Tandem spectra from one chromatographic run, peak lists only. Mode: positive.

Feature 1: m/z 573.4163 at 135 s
high [>20%]: 573.4133 | mid [5-20%]: 453.1815, 513.3212, 471.1939, 555.4396 | low [<5%]: 513.2018, 532.1647, 537.4280, 261.0411, 519.4222, 387.3196, 439.3527, 459.3407, 531.3375, 217.0503, 441.3346, 429.3294, 385.2491, 513.1161, 485.3617, 457.3680, 403.3589

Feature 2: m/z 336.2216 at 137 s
high [>20%]: 295.1941, 313.2054 | mid [5-20%]: 336.2198 | low [<5%]: 319.2906, 331.2245

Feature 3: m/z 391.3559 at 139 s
high [>20%]: 391.3569, 149.0231 | mid [5-20%]: 167.0340, 331.1450, 279.1593, 265.2181, 235.1481 | low [<5%]: 59.0625, 279.2303, 237.1630, 251.2012, 81.0717, 137.1330, 373.3111, 173.1321, 123.1169, 67.0577, 71.0869, 95.0869, 237.1814

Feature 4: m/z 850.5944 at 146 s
high [>20%]: 850.5911, 546.3534 | mid [5-20%]: 465.2354, 487.2793, 568.3368

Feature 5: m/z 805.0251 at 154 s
high [>20%]: 805.0271 | mid [5-20%]: 581.2379, 525.1764, 543.3460, 337.0212 | low [<5%]: 104.1066, 393.0833, 469.1143, 543.8488, 506.3594, 524.3713, 513.8089, 522.3204, 147.1145, 802.4453, 637.3043, 184.0721, 538.3778, 659.2863, 413.0474, 459.2234, 583.2193, 491.7921, 239.0422, 507.3689, 562.3190, 514.3107, 775.4061

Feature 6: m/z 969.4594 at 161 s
high [>20%]: 969.4518, 659.2888 | mid [5-20%]: 651.2999, 643.3148, 660.2915, 651.8032 | low [<5%]: 661.3224, 644.3195, 662.3304

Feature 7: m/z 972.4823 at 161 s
high [>20%]: 637.3060, 654.3329 | mid [5-20%]: 638.3096, 972.4837, 581.2429, 655.3365

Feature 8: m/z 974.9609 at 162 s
high [>20%]: 637.3061, 659.2882, 974.9602 | mid [5-20%]: 638.3090, 654.3331, 581.2426, 660.2918 | low [<5%]: 655.3353

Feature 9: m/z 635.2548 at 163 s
high [>20%]: 355.2169, 553.2623, 373.2288, 184.0728, 361.1551 | mid [5-20%]: 633.4303, 581.2493, 618.4441, 579.2230, 353.2003, 633.2682, 371.2162, 532.2836, 525.1782, 617.4521, 617.3979

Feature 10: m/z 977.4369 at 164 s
high [>20%]: 659.2898, 977.4425 | mid [5-20%]: 660.2937

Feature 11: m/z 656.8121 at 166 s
high [>20%]: 640.3152, 637.3068, 581.2440, 639.3123, 584.2518, 656.8107 | mid [5-20%]: 583.2501, 638.3100, 525.1816, 654.3315, 582.2478, 527.1866 | low [<5%]: 337.0252, 393.0859, 528.1877, 648.2987, 469.1185

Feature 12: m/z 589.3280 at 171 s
high [>20%]: 589.3290, 59.0622

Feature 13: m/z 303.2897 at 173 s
high [>20%]: 107.0715, 262.9795, 220.9665, 89.0632, 243.1516, 138.9678, 125.0959 | mid [5-20%]: 201.9665, 123.1133

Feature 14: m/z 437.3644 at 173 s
high [>20%]: 437.3615 | mid [5-20%]: 377.1286, 395.1384, 420.2573, 419.3490, 261.0466, 256.9661, 217.0529 | low [<5%]: 349.2770, 401.3412, 377.2633, 235.0663, 335.2489, 405.3335, 377.2098, 235.0598, 210.1815, 392.2867, 133.0869, 265.2510, 123.1125, 401.3717, 377.0920, 375.3181, 88.1142

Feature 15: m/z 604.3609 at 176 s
high [>20%]: 604.3649, 74.0973, 323.2762 | mid [5-20%]: 324.2802, 546.3535, 531.2747, 487.2843, 559.3149 | low [<5%]: 544.3701, 184.0725, 88.1119, 586.4980, 562.3815, 526.9099, 441.3161, 563.2387, 305.2641, 545.0316, 119.0874, 325.2726, 133.0694, 235.1674

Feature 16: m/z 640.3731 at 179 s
high [>20%]: 640.3751, 102.1282 | mid [5-20%]: 584.2559 | low [<5%]: 587.5047, 403.3919, 622.3994, 539.2559, 457.3806, 245.2349, 88.1142, 580.2987

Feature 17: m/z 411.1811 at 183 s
high [>20%]: 411.1806, 133.0635 | mid [5-20%]: 351.2137, 347.2937, 351.2910, 393.3406, 329.2449, 379.3195, 135.0795, 105.0687, 351.3174, 350.8193, 277.1063 | low [<5%]: 119.0847, 215.1056, 368.3475, 361.2983, 361.4406, 333.3164, 347.1664

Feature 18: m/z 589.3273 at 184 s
high [>20%]: 589.3278, 59.0622 | low [<5%]: 571.4786

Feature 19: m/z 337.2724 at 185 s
high [>20%]: 337.2718, 225.1471 | mid [5-20%]: 169.0262, 59.0625, 216.9495, 319.2997, 119.0863, 127.0825 | low [<5%]: 207.1359, 319.2626, 133.1012, 98.9857, 83.0510, 277.2102, 277.2525, 139.0777

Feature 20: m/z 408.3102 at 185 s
high [>20%]: 250.1771, 408.3109, 221.1751, 266.1733, 195.1218, 362.3014, 391.3432 | mid [5-20%]: 406.2936, 81.0186, 206.1499, 192.1344, 248.1619, 150.0880, 133.0827, 220.1689, 236.1611, 334.3078 | low [<5%]: 307.2433, 164.1044, 94.0267, 178.1199, 89.0580, 137.0804, 122.0557, 136.0726, 151.0980

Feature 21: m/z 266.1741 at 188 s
high [>20%]: 266.1722, 149.0221, 150.0257 | mid [5-20%]: 121.0327 | low [<5%]: 121.0272, 165.0042, 224.1047, 122.0303

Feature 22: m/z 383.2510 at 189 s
high [>20%]: 323.2257, 341.2365 | mid [5-20%]: 383.2546

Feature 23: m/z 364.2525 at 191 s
high [>20%]: 323.2259, 329.2958, 347.3047, 341.2367 | mid [5-20%]: 253.2500, 327.2899 | low [<5%]: 254.2556, 255.2572, 57.0702

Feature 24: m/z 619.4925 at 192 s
high [>20%]: 619.4922 | mid [5-20%]: 339.2509 | low [<5%]: 617.4993, 337.2343, 329.2422

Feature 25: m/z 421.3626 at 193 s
high [>20%]: 421.3658 | mid [5-20%]: 169.0224 | low [<5%]: 403.3672, 333.2756, 403.3945, 385.3074, 385.3379, 321.1398, 300.9992, 184.0704, 403.3279, 389.3056, 339.1973, 300.9808, 112.9966, 69.0781, 59.0622, 403.3159

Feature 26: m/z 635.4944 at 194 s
high [>20%]: 635.4946, 329.2415 | mid [5-20%]: 355.2139 | low [<5%]: 373.2245, 553.2490, 617.4635

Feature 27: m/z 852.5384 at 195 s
high [>20%]: 852.5378 | mid [5-20%]: 793.4678, 669.4689 | low [<5%]: 184.0718, 834.5351, 834.4932, 546.3574, 792.4637, 849.7819, 792.4948, 816.5126

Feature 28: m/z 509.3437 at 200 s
high [>20%]: 509.3458 | mid [5-20%]: 389.2562 | low [<5%]: 492.2950, 449.3325, 449.2767, 423.2778, 407.2687, 449.2161, 449.3580, 408.2076, 405.2638, 349.2675, 431.3851, 491.4444, 467.3423, 431.3206, 477.3917, 491.3068, 393.0726, 436.2277, 431.1964, 380.1735, 407.3078, 211.0945, 375.2423, 445.3674, 412.4176, 323.1034

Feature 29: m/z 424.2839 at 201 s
high [>20%]: 323.2254, 341.2361 | mid [5-20%]: 424.2818, 237.1477, 383.2453, 364.2521, 407.3416 | low [<5%]: 239.1484, 406.3716

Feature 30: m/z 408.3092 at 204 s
high [>20%]: 408.3133, 149.0221, 250.1786, 391.2846, 195.1220, 221.1744, 391.3410, 266.1733, 362.3008 | mid [5-20%]: 167.0331, 178.1196, 81.0197, 133.0867, 151.0953, 89.0594, 220.1649, 206.1504, 248.1598, 236.1626, 71.0837 | low [<5%]: 88.1162, 390.3453, 367.2155, 194.1189, 177.1118, 294.1697, 279.1593, 94.0241

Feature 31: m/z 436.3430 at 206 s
high [>20%]: 436.3469, 149.0228, 391.2855, 419.3732 | mid [5-20%]: 279.1605, 113.1374, 195.1225, 167.0295, 419.3472, 418.3997 | low [<5%]: 57.0720, 89.0568, 71.0868

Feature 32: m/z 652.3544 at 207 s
high [>20%]: 652.3537, 88.1113, 637.3064 | mid [5-20%]: 393.0834, 353.1837, 525.2189 | low [<5%]: 592.3811, 337.0167, 637.2763, 581.2833, 297.1215, 637.3458

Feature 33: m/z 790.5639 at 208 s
high [>20%]: 790.5650 | mid [5-20%]: 184.0729, 772.5528 | low [<5%]: 177.0898, 591.3337

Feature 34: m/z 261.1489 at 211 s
high [>20%]: 98.9739, 99.9766, 160.0349, 159.0320 | mid [5-20%]: 140.0019, 140.9614, 201.0179, 54.9883, 158.9964, 159.0421, 201.0599, 140.0076, 141.0020, 128.9506 | low [<5%]: 140.9739

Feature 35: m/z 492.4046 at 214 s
high [>20%]: 492.4073, 363.1707, 475.2989, 102.1270, 419.2375, 307.1097, 251.0458 | mid [5-20%]: 433.2753, 163.0127, 268.0398, 474.4059, 100.1133, 184.0745, 324.1089, 457.3733, 86.0992 | low [<5%]: 88.1098

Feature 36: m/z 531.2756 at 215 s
high [>20%]: 531.2758, 119.0850 | mid [5-20%]: 133.0641, 397.2014 | low [<5%]: 307.1190, 411.1823, 243.1028, 235.1481, 253.1586

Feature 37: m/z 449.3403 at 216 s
high [>20%]: 449.3365, 59.0615 | mid [5-20%]: 431.3884, 279.2350, 389.3193, 414.3446, 431.3488, 389.3430 | low [<5%]: 375.3342

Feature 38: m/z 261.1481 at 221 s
high [>20%]: 98.9743, 139.9993, 99.9761, 159.0324, 160.0358, 220.0613, 159.9990, 201.0620 | mid [5-20%]: 141.0035, 140.9642, 158.9944 | low [<5%]: 116.9828

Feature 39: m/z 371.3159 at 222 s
high [>20%]: 371.3116, 129.0535, 111.0424, 241.1809, 321.2809, 311.2580, 259.1902, 354.3427 | mid [5-20%]: 354.2555, 147.0625, 356.2236, 59.0624, 308.2995, 101.0577, 74.1016, 57.0747, 85.0690, 133.0652, 293.2852 | low [<5%]: 131.0815, 55.0554, 275.2682

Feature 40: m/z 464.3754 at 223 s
high [>20%]: 447.2862, 464.3770, 74.0973, 423.3231 | mid [5-20%]: 181.0270, 382.3007, 446.4074, 171.1363, 404.2777, 429.3720 | low [<5%]: 447.3441, 71.0855

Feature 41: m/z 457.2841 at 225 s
high [>20%]: 457.2852, 323.2261, 401.2231, 397.2927, 341.2362, 337.2407 | mid [5-20%]: 345.1584, 397.2625, 415.3083, 289.0987, 173.0441, 285.1698 | low [<5%]: 303.2263, 355.2535, 155.0305, 59.0643, 357.1821

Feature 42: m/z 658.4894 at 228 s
high [>20%]: 658.4915, 177.0903 | mid [5-20%]: 598.4268 | low [<5%]: 459.2569, 133.0640, 221.1154, 133.0903

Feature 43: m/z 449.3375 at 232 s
high [>20%]: 59.0619 | mid [5-20%]: 417.3332, 431.3571, 389.3353, 431.3843 | low [<5%]: 408.3282, 375.3332, 346.2215, 431.3976

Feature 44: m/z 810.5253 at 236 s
high [>20%]: 810.5290, 751.4529 | mid [5-20%]: 627.4596 | low [<5%]: 184.0722, 792.5222

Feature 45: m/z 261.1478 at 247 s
high [>20%]: 98.9764, 159.0335, 141.0072, 160.0353, 140.0062, 160.0017 | mid [5-20%]: 174.0992, 140.0007, 158.9940, 99.9777 | low [<5%]: 141.0409

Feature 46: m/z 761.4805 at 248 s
high [>20%]: 761.4861, 219.1741 | mid [5-20%]: 744.4590 | low [<5%]: 743.5430, 179.1069, 688.3964, 184.0724

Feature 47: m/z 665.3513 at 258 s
high [>20%]: 665.3501, 237.1613, 119.0851 | mid [5-20%]: 133.0649, 411.1802, 429.1943 | low [<5%]: 279.1224, 441.1926, 620.3011, 131.0839, 235.1445, 545.2512, 605.4255, 209.1241, 605.2816, 544.9190, 605.4448, 635.7493, 605.2400, 195.1153, 369.2199, 307.1269, 545.3820, 527.9043, 115.0550, 459.1690, 249.1310, 391.3271

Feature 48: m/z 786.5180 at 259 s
high [>20%]: 786.5180, 184.0724, 768.5518 | mid [5-20%]: 59.0618 | low [<5%]: 701.4105, 645.4886

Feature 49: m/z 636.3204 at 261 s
high [>20%]: 619.2956 | mid [5-20%]: 589.2864, 636.3196

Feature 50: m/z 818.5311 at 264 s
high [>20%]: 759.4582, 800.5820, 184.0722, 635.4666

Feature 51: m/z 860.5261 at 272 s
high [>20%]: 860.5247, 801.4512 | mid [5-20%]: 677.4650 | low [<5%]: 184.0717, 842.5812, 781.4904

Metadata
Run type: pooled QC
Title: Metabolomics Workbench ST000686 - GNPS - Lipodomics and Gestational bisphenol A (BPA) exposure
